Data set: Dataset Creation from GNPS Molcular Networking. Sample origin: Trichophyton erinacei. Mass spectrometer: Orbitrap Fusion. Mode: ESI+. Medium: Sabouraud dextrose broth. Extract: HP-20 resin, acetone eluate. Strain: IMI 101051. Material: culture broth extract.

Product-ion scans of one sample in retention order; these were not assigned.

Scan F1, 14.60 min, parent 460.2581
```
188.147 [6%]
211.229 [3%]
239.228 [4%]
245.149 [8%]
273.121 [24%]
274.117 [5%]
296.235 [6%]
341.245 [5%]
347.116 [14%]
358.151 [2%]
359.214 [2%]
375.157 [29%]
376.054 [9%]
386.240 [82%]
387.182 [21%]
415.315 [15%]
416.222 [5%]
442.337 [17%]
443.202 [100%]
444.221 [23%]
```

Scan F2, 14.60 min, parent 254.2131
```
86.092 [13%]
127.100 [2%]
140.153 [11%]
141.049 [10%]
155.072 [49%]
156.003 [9%]
182.883 [11%]
183.935 [3%]
185.144 [41%]
186.165 [3%]
208.102 [4%]
209.169 [100%]
210.207 [13%]
212.102 [3%]
213.126 [2%]
226.231 [7%]
227.156 [5%]
236.100 [6%]
237.185 [5%]
251.036 [2%]
```

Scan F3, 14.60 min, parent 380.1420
```
234.011 [7%]
237.163 [13%]
249.055 [10%]
261.147 [6%]
264.167 [12%]
265.115 [18%]
290.231 [6%]
291.186 [17%]
291.981 [13%]
293.096 [12%]
298.172 [6%]
309.101 [11%]
324.320 [7%]
333.154 [29%]
334.226 [23%]
335.095 [29%]
336.074 [16%]
337.121 [16%]
343.118 [10%]
344.076 [7%]
349.261 [8%]
350.183 [23%]
351.161 [49%]
352.145 [100%]
353.048 [20%]
361.199 [56%]
362.208 [46%]
363.160 [13%]
```

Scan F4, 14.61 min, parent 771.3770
```
431.203 [3%]
488.206 [4%]
556.264 [2%]
573.341 [4%]
601.279 [18%]
602.329 [5%]
640.278 [6%]
641.328 [4%]
658.326 [11%]
659.242 [5%]
669.354 [3%]
726.279 [3%]
743.392 [24%]
744.387 [9%]
753.350 [100%]
754.338 [29%]
755.139 [3%]
```

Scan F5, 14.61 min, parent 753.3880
```
318.182 [13%]
419.176 [9%]
431.190 [10%]
448.230 [20%]
453.216 [8%]
476.233 [72%]
477.210 [17%]
491.347 [8%]
510.397 [11%]
548.210 [11%]
583.345 [8%]
595.285 [32%]
596.315 [12%]
600.311 [17%]
601.279 [9%]
606.369 [11%]
611.224 [17%]
622.189 [11%]
623.250 [30%]
640.290 [100%]
641.230 [38%]
708.377 [8%]
724.325 [14%]
725.430 [67%]
726.377 [23%]
735.356 [91%]
736.339 [46%]
737.334 [7%]
```

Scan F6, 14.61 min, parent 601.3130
```
187.948 [3%]
284.116 [3%]
318.220 [8%]
335.348 [2%]
341.252 [2%]
386.242 [3%]
403.221 [4%]
431.161 [22%]
432.321 [5%]
454.248 [3%]
455.207 [4%]
460.197 [10%]
488.156 [55%]
489.264 [16%]
499.229 [12%]
500.207 [4%]
556.267 [12%]
573.291 [100%]
574.318 [36%]
575.328 [2%]
583.268 [20%]
584.310 [10%]
```

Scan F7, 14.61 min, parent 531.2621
```
177.067 [16%]
221.174 [12%]
239.144 [14%]
283.213 [17%]
314.032 [17%]
327.220 [17%]
343.303 [18%]
357.979 [28%]
363.650 [18%]
371.148 [26%]
372.353 [32%]
378.349 [15%]
387.367 [21%]
402.103 [23%]
407.682 [11%]
415.207 [26%]
446.077 [23%]
459.259 [23%]
460.376 [18%]
466.356 [12%]
475.366 [13%]
490.192 [17%]
496.115 [100%]
501.859 [18%]
503.306 [19%]
510.852 [86%]
514.383 [11%]
516.387 [25%]
```

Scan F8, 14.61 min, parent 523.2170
```
323.054 [9%]
326.213 [12%]
351.057 [12%]
364.014 [9%]
377.246 [12%]
378.102 [13%]
392.139 [12%]
393.097 [11%]
410.085 [13%]
411.117 [11%]
417.331 [11%]
424.111 [10%]
425.309 [19%]
452.177 [48%]
474.251 [14%]
476.178 [25%]
477.233 [23%]
478.149 [38%]
479.192 [20%]
480.127 [13%]
486.213 [13%]
494.190 [46%]
495.204 [56%]
496.126 [17%]
497.301 [12%]
504.227 [57%]
505.171 [100%]
506.143 [43%]
```

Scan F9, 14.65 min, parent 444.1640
```
296.117 [2%]
308.115 [3%]
309.137 [4%]
359.120 [3%]
370.141 [5%]
372.123 [2%]
385.899 [2%]
387.064 [2%]
398.134 [15%]
399.158 [4%]
400.103 [2%]
414.211 [8%]
415.286 [10%]
416.165 [100%]
417.063 [5%]
425.168 [11%]
426.158 [23%]
428.137 [3%]
```

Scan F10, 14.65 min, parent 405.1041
```
243.156 [7%]
271.097 [42%]
272.037 [7%]
359.017 [2%]
377.050 [100%]
378.030 [15%]
387.096 [4%]
```

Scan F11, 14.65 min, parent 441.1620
```
236.178 [7%]
297.010 [7%]
309.107 [16%]
310.144 [8%]
311.122 [14%]
321.100 [8%]
327.115 [10%]
328.150 [9%]
339.084 [15%]
347.120 [8%]
370.234 [13%]
378.198 [9%]
381.059 [7%]
385.021 [9%]
393.156 [8%]
395.115 [25%]
396.244 [13%]
397.002 [12%]
398.107 [18%]
405.207 [8%]
406.168 [11%]
411.179 [7%]
412.180 [11%]
413.143 [55%]
414.169 [31%]
423.207 [100%]
424.205 [49%]
426.190 [7%]
```

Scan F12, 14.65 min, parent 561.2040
```
189.146 [100%]
190.138 [5%]
336.037 [4%]
345.247 [3%]
355.202 [5%]
373.165 [17%]
486.188 [22%]
487.159 [3%]
543.166 [13%]
544.175 [4%]
```

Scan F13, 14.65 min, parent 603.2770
```
359.114 [5%]
360.354 [6%]
415.227 [18%]
416.120 [5%]
443.290 [5%]
471.166 [7%]
472.189 [6%]
473.071 [6%]
488.179 [8%]
489.137 [7%]
524.345 [5%]
531.510 [9%]
542.166 [6%]
556.343 [12%]
557.462 [12%]
558.154 [13%]
559.297 [12%]
560.256 [12%]
567.156 [12%]
568.176 [8%]
574.216 [22%]
575.222 [44%]
576.265 [20%]
584.205 [37%]
585.156 [100%]
586.270 [43%]
587.279 [7%]
595.147 [6%]
```

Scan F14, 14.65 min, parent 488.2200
```
341.073 [2%]
375.198 [17%]
386.357 [2%]
443.195 [10%]
459.282 [3%]
460.263 [100%]
461.242 [8%]
470.197 [9%]
```

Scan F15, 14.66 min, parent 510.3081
```
323.102 [24%]
351.217 [20%]
352.132 [31%]
371.285 [25%]
379.176 [15%]
394.320 [16%]
396.140 [23%]
397.122 [28%]
398.166 [20%]
410.149 [19%]
415.233 [25%]
416.204 [16%]
437.232 [17%]
450.121 [22%]
453.097 [15%]
459.281 [20%]
461.107 [27%]
463.070 [29%]
464.232 [28%]
465.165 [33%]
466.147 [21%]
481.296 [72%]
482.221 [98%]
483.247 [40%]
491.243 [100%]
492.188 [100%]
493.084 [66%]
503.155 [16%]
```

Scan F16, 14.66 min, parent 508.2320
```
284.119 [8%]
313.313 [8%]
316.166 [8%]
323.249 [22%]
344.099 [8%]
351.268 [10%]
362.062 [9%]
365.045 [12%]
375.913 [11%]
395.238 [8%]
396.207 [17%]
410.141 [8%]
434.031 [8%]
445.439 [12%]
461.112 [22%]
462.214 [34%]
463.105 [20%]
464.203 [9%]
471.392 [15%]
473.100 [8%]
479.139 [13%]
480.276 [86%]
481.216 [31%]
489.262 [19%]
490.181 [100%]
491.210 [44%]
492.288 [17%]
496.263 [14%]
```

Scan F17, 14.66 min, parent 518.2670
```
281.015 [25%]
331.183 [16%]
353.158 [11%]
359.123 [8%]
359.993 [9%]
369.227 [10%]
387.091 [14%]
388.187 [25%]
403.078 [16%]
405.142 [9%]
407.136 [21%]
415.149 [13%]
420.172 [10%]
443.213 [11%]
459.159 [9%]
472.262 [11%]
473.203 [21%]
474.286 [16%]
476.183 [13%]
482.353 [18%]
483.150 [21%]
490.269 [37%]
491.264 [31%]
499.163 [18%]
500.215 [100%]
501.222 [90%]
502.052 [12%]
503.039 [11%]
```

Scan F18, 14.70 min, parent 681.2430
```
217.077 [3%]
245.112 [14%]
274.125 [9%]
302.091 [13%]
363.109 [7%]
380.148 [28%]
381.131 [5%]
392.199 [4%]
420.088 [5%]
437.142 [43%]
438.148 [9%]
500.165 [3%]
518.118 [100%]
519.110 [26%]
534.195 [4%]
546.173 [10%]
636.162 [22%]
637.158 [9%]
663.190 [27%]
664.148 [14%]
665.173 [2%]
```

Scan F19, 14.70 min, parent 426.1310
```
245.129 [9%]
380.117 [100%]
381.206 [11%]
408.164 [33%]
409.118 [5%]
```

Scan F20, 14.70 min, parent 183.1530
```
70.078 [5%]
86.092 [2%]
127.127 [14%]
136.118 [13%]
138.097 [89%]
139.163 [5%]
142.143 [2%]
155.164 [100%]
156.030 [14%]
```

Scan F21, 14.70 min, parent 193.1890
```
70.061 [4%]
81.035 [2%]
87.113 [6%]
107.081 [24%]
119.067 [9%]
121.142 [2%]
133.168 [18%]
135.092 [5%]
138.113 [2%]
151.125 [4%]
152.129 [4%]
164.022 [3%]
165.069 [9%]
166.152 [9%]
175.194 [100%]
176.189 [2%]
```

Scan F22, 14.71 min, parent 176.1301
```
79.985 [3%]
94.124 [3%]
95.076 [6%]
118.152 [2%]
120.077 [3%]
131.096 [3%]
132.095 [17%]
134.096 [19%]
148.112 [100%]
148.993 [5%]
158.098 [12%]
159.018 [5%]
161.049 [4%]
```

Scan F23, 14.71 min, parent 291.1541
```
114.070 [8%]
119.966 [4%]
122.019 [3%]
148.083 [99%]
149.076 [4%]
176.049 [33%]
189.169 [9%]
194.072 [9%]
206.210 [3%]
207.144 [5%]
210.105 [20%]
218.049 [3%]
220.100 [30%]
222.144 [9%]
235.152 [100%]
238.108 [7%]
244.162 [4%]
245.189 [14%]
246.151 [4%]
247.092 [3%]
248.228 [3%]
249.222 [4%]
262.062 [7%]
263.055 [9%]
264.030 [4%]
271.968 [4%]
273.080 [12%]
274.130 [5%]
```

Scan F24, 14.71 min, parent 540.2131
```
295.120 [9%]
299.205 [9%]
323.167 [7%]
327.201 [10%]
328.386 [8%]
371.444 [8%]
393.113 [11%]
408.185 [8%]
426.132 [15%]
427.115 [10%]
445.668 [8%]
459.179 [18%]
466.345 [8%]
483.302 [9%]
493.119 [11%]
494.084 [17%]
495.149 [27%]
496.101 [17%]
497.350 [9%]
503.274 [21%]
504.262 [15%]
510.451 [10%]
511.296 [28%]
512.253 [26%]
513.305 [8%]
521.230 [100%]
522.250 [62%]
525.328 [14%]
```

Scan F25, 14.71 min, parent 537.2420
```
380.986 [12%]
393.221 [21%]
406.136 [20%]
407.216 [11%]
408.174 [12%]
422.181 [13%]
423.186 [12%]
424.108 [20%]
426.190 [27%]
438.088 [17%]
450.329 [14%]
463.093 [12%]
466.140 [12%]
471.275 [43%]
472.112 [18%]
489.166 [35%]
490.199 [28%]
491.161 [13%]
492.188 [28%]
493.330 [18%]
494.244 [14%]
509.201 [75%]
510.137 [45%]
518.492 [15%]
519.211 [100%]
520.235 [92%]
521.234 [11%]
525.263 [24%]
```

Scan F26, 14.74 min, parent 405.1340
```
247.098 [20%]
247.990 [4%]
263.094 [9%]
275.086 [5%]
290.118 [13%]
291.067 [100%]
291.999 [7%]
302.143 [21%]
303.088 [5%]
308.103 [10%]
309.113 [13%]
316.079 [6%]
318.226 [5%]
334.105 [5%]
341.995 [3%]
345.073 [3%]
358.199 [3%]
359.105 [11%]
360.066 [7%]
361.107 [7%]
362.117 [3%]
376.183 [7%]
377.146 [18%]
378.097 [9%]
386.209 [5%]
387.242 [25%]
388.107 [62%]
389.078 [16%]
```

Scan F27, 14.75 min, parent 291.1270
```
245.170 [2%]
247.088 [9%]
247.874 [3%]
263.146 [100%]
264.053 [16%]
273.113 [3%]
274.097 [2%]
281.140 [20%]
282.064 [4%]
288.095 [4%]
```

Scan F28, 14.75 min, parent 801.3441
```
454.190 [12%]
530.207 [5%]
541.127 [4%]
548.295 [6%]
555.320 [5%]
558.197 [10%]
574.352 [4%]
576.215 [15%]
577.335 [5%]
652.256 [5%]
653.276 [4%]
670.258 [22%]
671.363 [6%]
686.314 [8%]
687.322 [4%]
688.352 [4%]
704.308 [4%]
748.317 [4%]
755.371 [21%]
756.335 [7%]
765.237 [10%]
766.252 [17%]
767.389 [4%]
773.360 [13%]
774.470 [11%]
783.345 [100%]
784.315 [69%]
785.356 [9%]
```

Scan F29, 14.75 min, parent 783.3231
```
436.180 [5%]
454.213 [20%]
488.213 [4%]
505.165 [8%]
513.216 [5%]
523.261 [9%]
530.272 [4%]
540.174 [7%]
541.186 [5%]
556.089 [6%]
558.219 [16%]
635.271 [6%]
652.179 [12%]
653.260 [7%]
668.294 [8%]
669.346 [7%]
670.336 [12%]
671.181 [6%]
730.450 [4%]
737.291 [15%]
738.292 [7%]
747.576 [4%]
748.267 [23%]
755.362 [33%]
756.327 [24%]
765.330 [100%]
766.341 [90%]
767.286 [9%]
```

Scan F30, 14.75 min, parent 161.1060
```
68.061 [39%]
94.073 [18%]
106.063 [4%]
116.037 [3%]
119.110 [3%]
131.090 [6%]
132.123 [3%]
133.116 [100%]
134.083 [8%]
143.032 [2%]
```

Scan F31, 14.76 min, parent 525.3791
```
177.198 [13%]
239.220 [16%]
254.018 [14%]
342.075 [14%]
343.335 [18%]
348.049 [16%]
372.453 [14%]
383.094 [24%]
384.113 [17%]
400.103 [14%]
410.142 [28%]
415.312 [16%]
417.458 [18%]
427.211 [13%]
439.670 [18%]
448.144 [14%]
459.208 [27%]
477.159 [21%]
479.261 [42%]
480.209 [26%]
481.285 [39%]
483.344 [22%]
496.385 [24%]
497.222 [40%]
498.222 [69%]
504.568 [19%]
507.224 [83%]
508.178 [100%]
```

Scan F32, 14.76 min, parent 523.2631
```
260.994 [18%]
262.909 [8%]
335.070 [10%]
351.172 [8%]
358.175 [11%]
358.978 [10%]
376.081 [11%]
377.195 [48%]
378.138 [11%]
408.416 [9%]
409.354 [20%]
410.099 [17%]
411.152 [20%]
422.179 [8%]
424.155 [12%]
452.232 [15%]
475.041 [12%]
477.013 [15%]
478.143 [26%]
479.140 [19%]
483.113 [11%]
487.192 [8%]
488.174 [11%]
495.167 [51%]
496.133 [28%]
505.249 [100%]
506.126 [55%]
507.339 [18%]
```

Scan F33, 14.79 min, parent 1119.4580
```
353.247 [2%]
381.250 [5%]
438.253 [14%]
551.125 [2%]
569.249 [9%]
739.300 [100%]
740.385 [13%]
761.357 [6%]
790.437 [2%]
818.356 [13%]
819.360 [3%]
852.375 [2%]
1101.444 [3%]
```

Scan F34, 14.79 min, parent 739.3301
```
268.079 [6%]
278.049 [4%]
302.157 [32%]
303.110 [5%]
353.230 [19%]
354.202 [3%]
359.094 [11%]
360.105 [2%]
365.171 [3%]
381.184 [23%]
382.231 [4%]
392.196 [5%]
410.279 [23%]
411.182 [5%]
420.261 [8%]
421.230 [3%]
438.214 [100%]
439.238 [22%]
551.247 [14%]
552.338 [4%]
569.237 [92%]
570.247 [23%]
626.194 [3%]
664.173 [2%]
```

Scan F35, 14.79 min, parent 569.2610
```
171.094 [8%]
189.151 [33%]
226.980 [4%]
268.131 [2%]
284.168 [10%]
286.104 [4%]
302.079 [71%]
303.151 [2%]
353.836 [4%]
359.141 [100%]
360.234 [20%]
362.069 [2%]
399.905 [2%]
439.169 [3%]
472.183 [3%]
482.286 [25%]
483.042 [5%]
493.146 [5%]
495.239 [4%]
506.061 [5%]
541.350 [2%]
551.211 [9%]
552.355 [4%]
559.230 [2%]
```

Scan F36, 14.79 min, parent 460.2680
```
188.154 [4%]
222.071 [2%]
239.132 [5%]
245.099 [10%]
273.181 [24%]
274.099 [3%]
341.214 [5%]
347.215 [12%]
357.917 [3%]
375.160 [42%]
386.230 [86%]
387.117 [5%]
415.203 [16%]
425.248 [2%]
442.252 [22%]
443.269 [100%]
444.125 [24%]
```

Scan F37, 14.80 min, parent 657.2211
```
332.063 [10%]
498.392 [14%]
510.075 [16%]
511.290 [10%]
525.162 [10%]
526.182 [11%]
541.100 [12%]
543.248 [21%]
544.258 [17%]
560.259 [26%]
568.123 [19%]
587.145 [18%]
594.160 [10%]
608.212 [16%]
611.144 [23%]
612.379 [15%]
613.124 [13%]
616.057 [11%]
620.213 [19%]
621.284 [17%]
622.158 [16%]
628.299 [39%]
629.260 [49%]
630.128 [17%]
638.289 [79%]
639.212 [100%]
640.100 [24%]
648.149 [10%]
```

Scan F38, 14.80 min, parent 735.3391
```
286.062 [8%]
305.146 [7%]
353.320 [10%]
464.016 [9%]
486.061 [8%]
523.369 [8%]
546.145 [7%]
548.183 [12%]
563.965 [7%]
575.232 [7%]
603.002 [16%]
620.180 [16%]
621.235 [66%]
622.328 [32%]
623.324 [9%]
638.282 [7%]
673.071 [8%]
689.239 [13%]
690.188 [18%]
698.297 [18%]
706.292 [18%]
707.275 [7%]
708.497 [19%]
714.368 [9%]
716.320 [50%]
717.387 [100%]
718.332 [27%]
719.617 [8%]
```

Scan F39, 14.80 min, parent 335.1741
```
138.090 [3%]
154.113 [3%]
169.041 [3%]
180.105 [5%]
183.092 [3%]
186.098 [4%]
194.190 [100%]
195.175 [11%]
197.161 [10%]
200.021 [6%]
214.091 [2%]
222.210 [8%]
225.195 [5%]
251.136 [22%]
252.088 [4%]
262.107 [2%]
279.101 [7%]
289.201 [3%]
306.145 [5%]
307.213 [23%]
317.205 [5%]
```

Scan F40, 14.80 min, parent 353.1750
```
212.176 [4%]
225.110 [2%]
227.092 [3%]
237.056 [13%]
237.945 [4%]
239.150 [3%]
249.146 [4%]
253.067 [3%]
270.012 [8%]
277.127 [2%]
279.137 [16%]
290.036 [3%]
292.116 [3%]
296.121 [5%]
297.082 [3%]
305.147 [9%]
306.207 [6%]
307.171 [9%]
308.101 [9%]
309.133 [9%]
317.211 [3%]
323.152 [7%]
324.202 [21%]
325.209 [51%]
326.111 [10%]
334.111 [100%]
335.173 [63%]
336.165 [12%]
```

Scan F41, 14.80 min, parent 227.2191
```
86.090 [35%]
87.124 [3%]
154.150 [7%]
171.084 [5%]
182.055 [100%]
182.963 [16%]
199.183 [57%]
200.089 [8%]
```

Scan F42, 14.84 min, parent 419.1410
```
262.098 [9%]
263.133 [11%]
273.045 [3%]
290.082 [20%]
291.056 [100%]
292.015 [9%]
308.161 [6%]
309.086 [18%]
356.089 [5%]
358.116 [2%]
373.146 [34%]
374.122 [37%]
375.089 [8%]
391.127 [4%]
401.180 [5%]
402.126 [49%]
403.094 [12%]
```

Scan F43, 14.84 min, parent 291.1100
```
246.999 [17%]
262.194 [8%]
263.092 [100%]
264.091 [13%]
272.092 [2%]
272.998 [6%]
281.104 [27%]
282.066 [2%]
```

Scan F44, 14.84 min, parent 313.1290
```
199.090 [3%]
200.077 [2%]
214.075 [30%]
214.986 [4%]
227.085 [4%]
228.053 [3%]
232.079 [7%]
241.130 [2%]
242.036 [100%]
242.985 [20%]
260.010 [18%]
260.956 [3%]
267.151 [3%]
268.179 [2%]
269.158 [3%]
271.041 [2%]
283.197 [4%]
284.098 [2%]
285.135 [6%]
286.047 [3%]
294.342 [3%]
295.054 [75%]
296.052 [23%]
```

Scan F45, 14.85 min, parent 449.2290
```
143.039 [4%]
171.091 [24%]
205.253 [4%]
233.068 [3%]
273.285 [2%]
279.199 [90%]
280.100 [13%]
290.118 [2%]
318.091 [100%]
319.072 [24%]
336.097 [14%]
337.317 [2%]
346.122 [5%]
403.251 [18%]
404.109 [3%]
431.229 [20%]
432.116 [2%]
```

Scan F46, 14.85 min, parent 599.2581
```
282.216 [8%]
318.050 [3%]
452.222 [20%]
453.139 [9%]
486.170 [2%]
571.311 [100%]
572.286 [32%]
573.472 [2%]
```

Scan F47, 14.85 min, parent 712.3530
```
235.956 [5%]
369.189 [7%]
431.215 [28%]
432.240 [8%]
434.245 [43%]
435.246 [15%]
449.175 [8%]
452.323 [8%]
524.290 [8%]
571.259 [13%]
572.239 [15%]
581.241 [9%]
585.230 [6%]
598.269 [17%]
599.289 [100%]
600.106 [27%]
620.196 [7%]
631.456 [7%]
645.854 [10%]
654.199 [6%]
666.099 [7%]
675.354 [11%]
683.342 [16%]
684.253 [41%]
685.210 [16%]
693.318 [31%]
694.282 [36%]
695.329 [36%]
```

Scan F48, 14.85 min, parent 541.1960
```
256.014 [7%]
293.184 [7%]
299.084 [24%]
377.235 [7%]
382.312 [7%]
395.127 [42%]
397.210 [8%]
398.426 [7%]
409.073 [8%]
410.144 [30%]
411.150 [7%]
428.092 [17%]
452.328 [9%]
469.222 [14%]
493.180 [12%]
494.222 [8%]
495.165 [12%]
496.234 [18%]
504.165 [8%]
505.281 [11%]
511.231 [8%]
512.152 [35%]
513.179 [82%]
514.192 [34%]
522.160 [28%]
523.231 [100%]
524.161 [54%]
532.398 [7%]
```

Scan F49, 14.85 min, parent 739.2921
```
212.016 [2%]
240.259 [5%]
262.179 [3%]
278.019 [4%]
283.935 [2%]
302.118 [23%]
303.177 [12%]
353.185 [17%]
354.216 [5%]
359.046 [7%]
366.222 [3%]
381.218 [17%]
382.065 [6%]
392.328 [2%]
393.147 [3%]
410.148 [15%]
411.060 [8%]
420.436 [2%]
421.104 [4%]
438.223 [100%]
439.201 [17%]
439.928 [3%]
551.250 [8%]
552.295 [4%]
569.267 [85%]
570.334 [27%]
712.646 [3%]
721.315 [7%]
```

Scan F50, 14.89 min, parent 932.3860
```
382.201 [7%]
383.310 [2%]
495.250 [100%]
496.213 [20%]
551.231 [5%]
552.265 [50%]
553.292 [11%]
664.169 [2%]
665.413 [2%]
685.192 [3%]
703.260 [5%]
721.322 [13%]
722.288 [4%]
761.559 [3%]
762.383 [76%]
763.459 [34%]
765.053 [3%]
818.296 [3%]
819.378 [6%]
896.417 [4%]
914.340 [8%]
```

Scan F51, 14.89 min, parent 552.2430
```
170.970 [2%]
184.051 [3%]
212.103 [81%]
213.158 [6%]
248.164 [6%]
266.114 [9%]
269.124 [10%]
284.184 [8%]
341.062 [4%]
353.218 [5%]
364.228 [3%]
381.233 [17%]
382.175 [100%]
383.083 [19%]
438.178 [18%]
439.240 [13%]
468.047 [3%]
494.170 [3%]
495.173 [34%]
496.289 [12%]
508.033 [2%]
516.300 [3%]
517.167 [2%]
523.173 [11%]
524.317 [3%]
534.195 [34%]
535.178 [11%]
```
